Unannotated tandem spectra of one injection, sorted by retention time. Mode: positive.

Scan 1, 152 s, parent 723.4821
data = [(147.1145, 62), (159.1162, 119), (161.1313, 49), (185.0954, 52), (213.1640, 55), (251.1796, 132), (252.1816, 74), (255.1699, 57), (269.1895, 360), (270.1917, 87), (297.1830, 108), (313.1793, 202), (314.1848, 98), (315.1945, 193), (316.2001, 61), (337.2526, 194), (355.2622, 999), (356.2675, 210), (357.2703, 60), (373.2726, 502), (374.2738, 165), (391.2833, 129)]

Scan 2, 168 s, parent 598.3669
data = [(124.0760, 24), (180.1017, 999), (181.1043, 193), (182.1074, 29), (303.1691, 105), (304.1725, 30), (305.1826, 27), (345.1783, 21)]

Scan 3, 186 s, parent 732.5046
data = [(180.1005, 23), (184.0732, 506), (185.0743, 56), (265.2526, 23), (282.2786, 169), (283.2826, 42), (300.2883, 268), (301.2945, 56), (318.2990, 999), (319.3032, 241), (320.3064, 27), (437.1974, 21)]

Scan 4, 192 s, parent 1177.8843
data = [(339.2683, 69), (357.2415, 38), (357.2800, 999), (358.2827, 366), (359.2851, 34), (375.2894, 259), (376.2926, 57), (393.2992, 25), (767.5808, 32), (785.5931, 216), (786.5958, 98)]

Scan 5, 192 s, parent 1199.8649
data = [(415.2818, 999), (416.2847, 262), (417.2863, 39), (433.2917, 234), (434.2958, 70), (807.5724, 173), (808.5761, 87), (809.5786, 30)]

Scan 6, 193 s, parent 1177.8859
data = [(339.2684, 61), (357.2410, 28), (357.2798, 999), (358.2824, 310), (359.2848, 32), (375.2891, 196), (376.2921, 47), (767.5787, 22), (785.5919, 147), (786.5942, 67)]

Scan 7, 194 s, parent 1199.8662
data = [(413.2653, 30), (415.2817, 999), (416.2852, 245), (417.2867, 35), (433.2917, 226), (434.2945, 73), (807.5720, 158), (808.5757, 87), (809.5767, 29)]

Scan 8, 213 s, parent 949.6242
data = [(104.1060, 154), (184.0728, 401), (185.0756, 25), (478.3282, 64), (496.3394, 999), (497.3426, 268), (498.3446, 40)]

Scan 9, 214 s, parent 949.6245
data = [(104.1063, 163), (184.0733, 429), (185.0764, 29), (478.3272, 62), (496.3385, 999), (497.3415, 263), (498.3445, 56)]

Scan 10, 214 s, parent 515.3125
data = [(86.0950, 54), (104.1061, 368), (146.9809, 247), (164.9919, 26), (184.0740, 32), (216.9774, 26), (240.1009, 27), (313.2730, 368), (314.2779, 23), (415.2213, 35), (459.2470, 999), (460.2502, 112), (478.3274, 62), (479.3330, 34), (513.4345, 24)]

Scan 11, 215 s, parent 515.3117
data = [(86.0953, 45), (104.1060, 436), (146.9811, 272), (164.9924, 30), (176.9921, 21), (184.0735, 37), (216.9771, 47), (313.2718, 286), (314.2760, 35), (415.2196, 26), (459.2468, 999), (460.2502, 133), (478.3282, 59), (513.4393, 24), (515.3106, 21)]

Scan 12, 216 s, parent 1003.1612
data = [(86.0965, 22), (104.1065, 450), (105.1093, 24), (184.0726, 308), (313.2738, 22), (459.2478, 272), (460.2489, 70), (478.3288, 67), (496.3381, 999), (497.3422, 291), (498.3437, 62), (504.3439, 25), (508.3382, 26), (510.3521, 41), (511.3581, 22), (518.3211, 715), (519.3221, 243), (520.3234, 23), (599.4399, 28), (991.6703, 121), (992.6721, 86), (993.6811, 49)]

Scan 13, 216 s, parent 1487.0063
data = [(104.1063, 86), (184.0729, 97), (478.3300, 38), (496.3399, 999), (497.3423, 281), (498.3449, 43), (599.4385, 37), (991.6710, 601), (992.6754, 275), (993.6758, 85)]

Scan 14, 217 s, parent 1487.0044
data = [(104.1063, 69), (184.0734, 84), (478.3280, 31), (496.3406, 999), (497.3432, 212), (498.3441, 37), (599.4388, 28), (991.6724, 503), (992.6754, 237), (993.6768, 74)]

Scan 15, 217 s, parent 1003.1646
data = [(104.1060, 393), (105.1093, 26), (184.0729, 350), (185.0765, 27), (258.1096, 22), (459.2480, 260), (460.2498, 55), (478.3243, 57), (496.3389, 999), (497.3417, 275), (498.3443, 63), (508.3420, 42), (510.3517, 46), (518.3203, 851), (519.3239, 202), (520.3256, 54), (599.4360, 25), (991.6694, 153), (992.6725, 87), (993.6780, 23)]

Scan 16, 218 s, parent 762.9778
data = [(86.0954, 32), (104.1063, 576), (105.1098, 58), (125.0002, 42), (184.0730, 999), (185.0754, 120), (186.0797, 26), (313.2714, 51), (449.1971, 29), (459.2455, 108), (478.3270, 72), (479.3300, 27), (485.7748, 32), (496.3393, 50), (510.3527, 35), (515.3102, 113), (515.8135, 98), (516.3215, 41), (518.3226, 106), (519.3240, 33), (760.5799, 28), (762.9734, 75)]

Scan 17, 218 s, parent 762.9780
data = [(86.0965, 35), (104.1059, 361), (105.1099, 36), (184.0729, 999), (185.0749, 101), (186.0790, 31), (240.0973, 20), (313.2734, 30), (459.2491, 110), (460.2508, 42), (478.3274, 81), (479.3267, 29), (485.7789, 29), (486.2784, 26), (496.3336, 38), (515.3128, 90), (515.8136, 53), (516.3157, 22), (518.3222, 90), (555.1817, 22), (760.5846, 37), (762.9777, 69)]

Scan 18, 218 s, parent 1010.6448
data = [(86.0964, 27), (104.1061, 446), (105.1097, 26), (184.0734, 63), (459.2474, 350), (460.2516, 53), (496.3384, 97), (497.3423, 30), (510.3547, 62), (515.3140, 44), (515.8133, 20), (518.3210, 999), (519.3239, 192), (520.3257, 27), (599.4378, 25), (762.9772, 33), (1010.6396, 58)]

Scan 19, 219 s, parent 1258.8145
data = [(104.1064, 539), (184.0734, 999), (185.0759, 95), (459.2468, 128), (478.3312, 51), (496.3394, 453), (497.3396, 124), (510.3520, 120), (518.3205, 580), (519.3246, 131), (758.5745, 79), (759.5713, 55), (760.5850, 233), (761.5864, 149), (1010.6442, 135), (1011.1470, 171), (1011.6470, 89), (1013.6566, 204), (1014.6519, 103), (1255.9148, 77), (1256.9187, 82), (1258.8158, 53)]

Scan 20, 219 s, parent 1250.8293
data = [(86.0961, 28), (104.1061, 320), (184.0723, 739), (185.0754, 30), (459.2450, 88), (478.3271, 79), (496.3395, 999), (497.3403, 186), (498.3448, 36), (510.3558, 44), (518.3193, 372), (519.3255, 98), (520.3298, 32), (599.4410, 54), (758.5661, 147), (759.5669, 52), (760.5871, 83), (991.6716, 150), (992.6724, 77), (993.6742, 26), (1013.6563, 105), (1014.6622, 49)]

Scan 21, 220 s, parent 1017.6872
data = [(104.1063, 192), (184.0733, 999), (185.0762, 63), (459.2468, 94), (460.2511, 50), (478.3266, 35), (496.3391, 543), (497.3428, 132), (498.3429, 31), (518.3207, 229), (519.3241, 115), (520.3282, 28), (522.3543, 362), (523.3573, 99), (524.3590, 25), (1014.6553, 24), (1017.6856, 143)]

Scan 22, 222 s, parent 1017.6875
data = [(104.1058, 181), (105.1106, 21), (184.0731, 999), (185.0762, 56), (459.2467, 55), (478.3293, 43), (496.3385, 643), (497.3414, 162), (498.3428, 30), (510.3539, 30), (518.3204, 146), (519.3264, 81), (522.3545, 382), (523.3587, 136), (524.3611, 34), (544.3394, 27), (1014.6634, 22), (1017.6866, 119)]

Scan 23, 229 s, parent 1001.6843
data = [(86.0931, 31), (104.1052, 292), (184.0732, 456), (240.0986, 41), (258.1083, 29), (459.2538, 39), (480.2568, 37), (480.3439, 713), (481.3470, 196), (482.3585, 214), (483.3582, 44), (496.3430, 68), (502.3223, 57), (504.3467, 81), (510.3522, 56), (518.3232, 116), (519.3195, 35), (522.3535, 999), (523.3564, 299), (524.3592, 55), (544.3361, 67), (1001.6960, 140)]

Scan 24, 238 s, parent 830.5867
data = [(86.0973, 53), (100.1101, 43), (104.1053, 499), (105.1074, 40), (146.9812, 46), (184.0759, 46), (469.2681, 66), (470.2651, 25), (471.2872, 62), (473.2622, 775), (474.2667, 213), (475.2678, 58), (510.3550, 32), (528.3428, 35), (529.3417, 50), (530.3563, 76), (531.3625, 24), (532.3361, 999), (533.3383, 324), (534.2830, 22), (534.3390, 35)]

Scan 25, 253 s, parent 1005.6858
data = [(104.1062, 95), (184.0732, 672), (185.0754, 38), (341.3051, 48), (482.3239, 28), (506.3606, 46), (524.3708, 999), (525.3734, 273), (526.2842, 22), (526.3777, 52), (546.3518, 47)]

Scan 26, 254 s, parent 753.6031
data = [(135.1175, 87), (146.9800, 176), (149.1317, 161), (163.1469, 122), (177.1631, 159), (181.1209, 114), (184.0730, 751), (189.1624, 87), (191.1812, 93), (195.1377, 168), (209.1526, 88), (217.1915, 100), (235.1697, 90), (250.1889, 81), (263.1967, 116), (277.2123, 79), (323.2755, 229), (341.2818, 211), (342.2842, 100), (359.2937, 999), (360.2960, 260), (571.4724, 111)]

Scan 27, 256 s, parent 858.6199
data = [(104.1064, 290), (129.0343, 90), (137.0054, 95), (204.1197, 93), (216.0629, 150), (310.3097, 97), (332.3304, 114), (341.3043, 999), (341.3510, 126), (342.3121, 313), (421.2612, 93), (464.3116, 173), (482.3239, 588), (487.2760, 301), (488.2516, 97), (525.3781, 159), (540.8347, 104), (546.3483, 249), (562.3179, 112), (711.4026, 102), (783.4910, 93), (851.0977, 104)]

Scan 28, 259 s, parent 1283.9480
data = [(104.1063, 65), (184.0732, 999), (185.0758, 57), (524.3707, 358), (525.3748, 125), (526.3781, 24), (546.3525, 21), (758.5673, 122), (759.5736, 54), (760.5839, 150), (761.5870, 76), (762.5909, 24), (1281.9320, 65), (1283.9447, 88)]

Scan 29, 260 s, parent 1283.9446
data = [(104.1064, 54), (184.0729, 999), (185.0759, 56), (506.3590, 21), (524.3701, 332), (525.3742, 109), (546.3520, 24), (758.5656, 128), (759.5712, 70), (760.5826, 155), (761.5845, 84), (1281.9330, 69), (1283.9453, 85)]

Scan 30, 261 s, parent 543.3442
data = [(104.1062, 255), (105.1100, 20), (146.9816, 220), (164.9922, 20), (341.3041, 185), (342.3091, 30), (443.2509, 36), (487.2789, 999), (488.2818, 121), (525.4066, 26)]

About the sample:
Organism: Mus musculus
Mass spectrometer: impact
Study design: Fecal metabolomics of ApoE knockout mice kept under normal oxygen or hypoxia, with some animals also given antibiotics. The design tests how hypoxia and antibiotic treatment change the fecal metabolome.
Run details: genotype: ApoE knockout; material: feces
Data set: ApoE-Knockout Mice Hypoxia Antibiotics
Tags: Fecal, Mouse, Hypoxia
